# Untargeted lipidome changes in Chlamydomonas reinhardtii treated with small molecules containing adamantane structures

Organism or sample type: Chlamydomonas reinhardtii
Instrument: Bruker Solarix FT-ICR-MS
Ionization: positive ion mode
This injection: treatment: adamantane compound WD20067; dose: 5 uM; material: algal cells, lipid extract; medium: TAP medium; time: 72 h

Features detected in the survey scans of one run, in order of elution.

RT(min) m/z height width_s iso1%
46.97 649.093 2.3e6 6 -
46.98 1923.811 2.9e6 9 -
47.00 649.058 2.4e6 3 -
47.00 648.591 1.9e6 6 -
47.09 1944.655 3.0e6 39 -
47.10 1932.111 5.4e6 5 -
47.11 1923.821 2.9e6 5 -
47.11 649.125 2.3e6 7 -
47.13 1940.456 4.8e6 59 -
47.18 649.184 2.4e6 7 -
47.18 649.653 2.0e6 6 -
47.19 1936.258 5.9e6 5 -
47.19 649.207 2.0e6 3 -
47.24 1944.655 3.0e6 31 -
47.26 649.722 2.0e6 4 -
47.29 649.433 2.0e6 3 -
47.29 648.964 1.8e6 4 -
47.31 649.388 2.3e6 4 -
47.50 1936.263 6.0e6 33 -
47.59 649.199 2.3e6 5 -
47.62 1923.795 3.1e6 38 -
47.69 649.373 2.2e6 5 -
47.72 1944.672 2.9e6 11 -
47.88 1936.258 5.9e6 3 -
47.89 1932.087 5.3e6 3 -
47.89 1940.449 4.5e6 3 -
47.89 1944.658 2.8e6 3 -
47.90 649.961 1.8e6 7 -
47.95 648.996 2.1e6 7 -
48.05 649.453 2.5e6 6 -
48.05 648.982 2.1e6 5 -
48.05 649.922 2.0e6 5 -
48.08 649.515 2.5e6 4 -
48.09 649.495 2.6e6 4 -
48.09 649.026 2.0e6 6 -
48.11 1944.702 2.9e6 18 -
48.15 1932.133 5.5e6 18 -
48.16 1936.304 6.1e6 17 -
48.16 1940.496 4.8e6 18 -
48.22 1928.013 4.3e6 17 -
48.22 649.576 2.2e6 5 -
48.27 1923.881 3.1e6 25 -
48.28 649.600 2.8e6 4 52
48.29 1932.167 5.3e6 17 -
48.30 650.072 2.2e6 6 -
48.36 1936.342 6.1e6 25 -
48.38 649.545 1.9e6 7 -
48.42 649.516 2.1e6 3 -
48.43 649.619 2.1e6 5 -
48.43 650.091 1.8e6 4 -
48.50 1940.534 4.8e6 25 -
48.51 1928.031 4.2e6 7 -
48.53 1932.179 5.4e6 7 -
48.54 1944.754 2.9e6 7 -
48.57 1928.025 4.5e6 33 -
48.60 1944.734 3.0e6 14 -
48.61 1932.159 5.4e6 5 -
48.61 1940.517 4.8e6 7 -
48.62 649.356 2.5e6 5 -
48.63 1936.337 6.1e6 8 -
48.68 1923.861 2.9e6 7 -
48.68 649.709 2.0e6 5 -
48.69 649.755 1.8e6 5 -
48.71 649.304 2.3e6 7 -
48.72 648.834 2.0e6 5 -
48.72 649.772 1.9e6 4 -
48.82 1940.553 4.7e6 23 -
48.83 1936.355 6.1e6 23 -
48.89 1923.892 3.0e6 27 -
48.90 1944.755 3.0e6 23 -
48.99 1932.184 5.5e6 27 -
49.00 649.466 2.0e6 6 -
49.04 648.982 2.2e6 5 -
49.07 1940.527 4.7e6 4 -
49.08 1928.012 4.2e6 4 -
49.14 649.009 2.6e6 10 -
49.14 649.479 2.2e6 6 -
49.22 649.053 2.3e6 7 -
49.26 1936.331 6.0e6 35 -
49.26 649.553 2.1e6 3 -
49.31 1932.166 5.4e6 15 -
49.31 649.515 1.9e6 4 -
49.36 649.014 2.5e6 5 -
49.36 648.545 2.0e6 5 -
49.41 649.571 2.5e6 7 -
49.46 1928.004 4.5e6 34 -
49.46 649.514 1.8e6 5 -
49.48 1944.731 3.0e6 34 -
49.50 650.451 1.8e6 3 -
49.63 648.411 1.9e6 7 -
49.74 1940.521 4.8e6 35 -
49.75 648.510 2.1e6 7 -
49.76 648.909 2.3e6 3 46
49.79 1932.121 5.4e6 9 -
49.79 1923.830 3.1e6 9 -
49.81 1927.968 4.5e6 9 -
49.83 648.949 1.8e6 2 -
49.97 1923.825 3.1e6 22 -
49.99 1944.673 3.1e6 11 -
50.02 1927.954 4.3e6 15 -
50.04 769.222 1.9e6 7 -
50.04 649.451 1.8e6 9 -
50.05 1936.281 6.0e6 15 -
50.05 1932.099 5.4e6 11 -
50.15 649.088 1.9e6 10 -
50.17 1927.978 4.2e6 5 -
50.21 1940.495 4.6e6 13 -
50.21 1944.704 2.9e6 13 -
50.31 649.118 1.9e6 3 -
50.35 648.636 2.1e6 6 46
50.54 1944.684 3.0e6 29 -
50.55 648.981 2.1e6 3 -
50.57 1932.113 5.4e6 32 -
50.60 1940.476 4.8e6 29 -
50.65 1927.957 4.2e6 9 -
50.71 648.952 2.4e6 5 -
50.71 649.424 2.0e6 4 -
50.74 648.905 2.4e6 7 -
50.74 648.438 2.0e6 8 -
50.76 1923.822 3.1e6 32 -
50.76 649.376 2.1e6 7 -
50.78 649.402 1.8e6 5 -
50.89 648.871 2.3e6 7 -
50.96 1927.936 4.4e6 22 -
50.96 648.985 2.0e6 9 -
51.07 1932.053 5.6e6 7 -
51.08 649.009 2.3e6 4 -
51.15 1923.801 3.1e6 8 -
51.16 1927.939 4.3e6 8 -
51.17 648.992 2.2e6 5 -
51.20 1932.093 5.3e6 8 -
51.30 1936.236 6.0e6 5 -
51.30 1923.772 3.0e6 5 -
51.35 649.018 2.3e6 5 -
51.49 1936.266 5.9e6 14 -
51.49 1927.938 4.4e6 14 -
51.49 1923.800 3.0e6 14 -
51.52 1932.092 5.6e6 14 -
51.54 649.113 1.8e6 3 -
51.55 649.140 2.5e6 6 -
51.60 649.117 2.1e6 2 -
51.63 1936.288 6.0e6 11 -
51.63 648.598 2.2e6 6 -
51.67 1923.823 2.9e6 11 -
51.69 648.563 1.8e6 6 64
51.74 649.502 1.9e6 8 -
51.78 1932.079 5.4e6 9 -
51.78 1923.787 2.9e6 9 -
51.80 1944.654 2.9e6 9 -
51.81 649.230 2.5e6 5 -
51.83 1927.922 4.4e6 9 -
51.84 1936.252 5.9e6 9 -
51.88 649.255 1.8e6 2 -
51.95 649.188 2.8e6 6 53
51.95 648.714 2.5e6 3 -
51.97 1936.212 6.0e6 4 -
51.98 1927.888 4.3e6 8 -
52.03 649.109 2.3e6 5 -
52.07 1944.599 3.1e6 7 -
52.11 1936.245 5.9e6 22 -
52.13 1936.197 6.1e6 7 -
52.18 1932.070 5.3e6 22 -
52.19 1923.772 3.1e6 27 -
52.24 1944.656 2.9e6 29 -
52.30 1927.918 4.4e6 16 -
52.31 649.285 2.6e6 6 -
52.37 1932.099 5.3e6 8 -
52.38 1936.232 6.1e6 7 -
52.38 1923.762 3.1e6 7 -
52.40 1940.468 4.7e6 8 -
52.40 1927.942 4.3e6 8 -
52.41 1927.901 4.3e6 7 -
52.47 649.334 1.8e6 3 -
52.54 649.372 2.2e6 8 -
52.55 648.774 1.8e6 4 -
52.56 1940.464 4.8e6 55 -
52.59 649.187 1.9e6 5 -
52.67 649.273 2.3e6 4 -
52.67 649.740 1.9e6 5 -
52.93 649.411 2.0e6 7 -
52.96 649.467 1.8e6 4 -
53.04 1932.090 5.4e6 34 -
53.06 1936.271 6.1e6 55 -
53.06 1927.941 4.6e6 59 -
53.09 649.505 1.9e6 5 -
53.13 649.057 2.2e6 3 -
53.29 647.984 2.9e6 5 -
53.29 647.516 2.3e6 3 -
53.32 1932.105 5.5e6 22 -
53.38 1944.684 2.9e6 22 -
53.38 647.995 2.8e6 2 -
53.41 1927.926 4.4e6 7 -
53.41 647.544 1.8e6 7 -
53.42 648.447 1.8e6 5 -
53.49 1936.308 5.9e6 5 -
53.50 1932.133 5.2e6 5 -
53.50 1940.500 4.6e6 5 -
53.54 1936.344 5.8e6 3 -
53.54 1923.872 2.8e6 3 -
53.55 1928.012 4.2e6 3 -
